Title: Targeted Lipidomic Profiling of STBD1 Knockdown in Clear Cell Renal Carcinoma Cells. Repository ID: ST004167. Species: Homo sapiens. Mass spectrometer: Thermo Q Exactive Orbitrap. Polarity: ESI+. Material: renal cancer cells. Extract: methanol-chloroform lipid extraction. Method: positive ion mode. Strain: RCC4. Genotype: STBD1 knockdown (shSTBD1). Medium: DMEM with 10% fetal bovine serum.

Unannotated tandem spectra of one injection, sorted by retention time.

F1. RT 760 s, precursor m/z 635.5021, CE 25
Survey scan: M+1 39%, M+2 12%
210.879	638
263.254	868
376.871	716
382.195	693
635.496	999

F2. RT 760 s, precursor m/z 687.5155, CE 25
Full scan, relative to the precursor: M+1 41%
90.977	170
363.289	22
579.258	62
619.528	999

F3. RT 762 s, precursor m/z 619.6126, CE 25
154.879	119
313.275	174
341.304	110
619.609	999

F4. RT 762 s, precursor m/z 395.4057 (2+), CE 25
78.946	28
81.588	29
97.482	221
151.128	27
253.749	37
262.156	30
337.850	68
386.892	999
387.393	257
395.406	999
522.596	45
581.193	30
732.742	51

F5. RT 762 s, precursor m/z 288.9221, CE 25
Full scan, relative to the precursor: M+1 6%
90.977	999
97.481	49
108.441	30
113.746	37
113.765	40
131.301	32
145.741	33
201.699	30
220.935	392

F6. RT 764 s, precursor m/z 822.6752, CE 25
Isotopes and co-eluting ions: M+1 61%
86.097	43
184.074	999
822.676	75

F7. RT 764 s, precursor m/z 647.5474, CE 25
147.117	207
161.861	54
189.164	116
291.115	171
329.167	38
347.177	513
385.229	161
403.241	81
441.292	999
535.338	38
591.396	262

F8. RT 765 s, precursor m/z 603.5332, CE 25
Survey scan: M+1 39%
95.086	31
326.063	30
356.660	30
421.396	33
443.237	37
603.533	999

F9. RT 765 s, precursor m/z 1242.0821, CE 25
109.963	22
387.658	28
519.749	29
537.890	28
619.529	439
645.435	41
645.543	999

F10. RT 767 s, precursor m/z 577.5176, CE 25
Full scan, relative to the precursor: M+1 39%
118.118	40
133.825	43
158.814	42
232.780	41
273.087	48
419.394	42
479.401	54
577.518	999

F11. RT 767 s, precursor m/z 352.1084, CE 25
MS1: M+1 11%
84.969	29
102.128	999
103.949	28
306.095	34

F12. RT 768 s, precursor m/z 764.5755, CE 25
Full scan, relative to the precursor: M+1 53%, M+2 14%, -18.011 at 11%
102.128	999
184.073	24

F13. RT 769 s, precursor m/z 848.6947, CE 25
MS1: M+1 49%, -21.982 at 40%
86.097	19
86.884	13
89.087	14
114.888	12
184.074	419
201.791	13
579.228	47
663.624	18
848.695	999

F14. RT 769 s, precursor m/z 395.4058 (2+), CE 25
79.946	23
84.122	24
97.483	62
123.092	34
131.198	25
151.700	24
180.627	22
218.464	25
278.467	25
337.849	70
358.364	53
386.892	985
387.393	241
395.406	999
463.379	23
495.767	26
522.596	43
611.410	26
732.751	43

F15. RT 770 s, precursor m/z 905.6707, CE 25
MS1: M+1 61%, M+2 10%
86.097	268
98.989	47
146.982	151
184.073	119
654.617	939
778.479	76
778.608	999
837.684	767

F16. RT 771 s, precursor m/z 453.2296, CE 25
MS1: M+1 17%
102.128	999
194.165	22
230.149	29

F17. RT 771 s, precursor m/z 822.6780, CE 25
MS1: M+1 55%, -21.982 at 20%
86.097	22
184.074	658
822.680	999

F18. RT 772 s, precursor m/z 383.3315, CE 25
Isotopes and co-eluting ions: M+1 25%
81.071	50
383.331	999

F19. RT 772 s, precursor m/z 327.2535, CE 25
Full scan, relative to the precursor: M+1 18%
81.071	395
89.060	445
95.086	236
97.102	275
109.102	393
111.118	239
123.117	205
127.112	585
133.087	423
160.164	192
327.251	999

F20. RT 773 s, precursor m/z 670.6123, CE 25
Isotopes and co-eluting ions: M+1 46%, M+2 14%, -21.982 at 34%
97.480	15
670.612	999

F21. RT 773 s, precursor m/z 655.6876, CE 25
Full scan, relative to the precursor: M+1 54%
296.333	450
360.362	356
376.296	47
386.378	999
655.690	758

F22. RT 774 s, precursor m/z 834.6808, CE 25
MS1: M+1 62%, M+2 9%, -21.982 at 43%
86.098	16
184.075	49
355.070	22
740.814	20
747.496	38
778.160	19
834.680	999

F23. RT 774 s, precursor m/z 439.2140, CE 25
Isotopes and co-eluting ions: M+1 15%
88.113	384
102.128	999
177.797	43
222.276	55

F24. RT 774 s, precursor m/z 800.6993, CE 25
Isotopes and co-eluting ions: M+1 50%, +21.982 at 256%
83.086	42
85.063	37
184.074	409
284.295	235
289.751	47
302.304	56
317.022	59
354.372	77
490.156	47
498.320	82
565.759	43
620.635	999
638.645	172

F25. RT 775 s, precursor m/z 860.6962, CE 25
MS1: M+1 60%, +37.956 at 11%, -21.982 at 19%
184.074	17
215.178	7
329.763	6
860.695	999

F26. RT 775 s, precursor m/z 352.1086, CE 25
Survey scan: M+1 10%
102.128	999
142.990	29
152.164	36
200.896	33
229.049	31
231.243	34
243.959	31

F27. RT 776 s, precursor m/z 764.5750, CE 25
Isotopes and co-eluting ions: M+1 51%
102.128	999

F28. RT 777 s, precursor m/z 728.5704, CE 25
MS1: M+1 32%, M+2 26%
80.949	487
221.097	35
579.235	60
579.312	53
670.612	999

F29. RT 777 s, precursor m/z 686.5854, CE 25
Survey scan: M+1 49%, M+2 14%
96.004	89
190.117	87
432.933	92
686.582	999

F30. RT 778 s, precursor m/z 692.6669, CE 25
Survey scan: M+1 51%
184.074	36
252.269	96
264.269	999
264.297	34
280.264	20
282.279	145
600.607	44
612.609	63
630.619	287
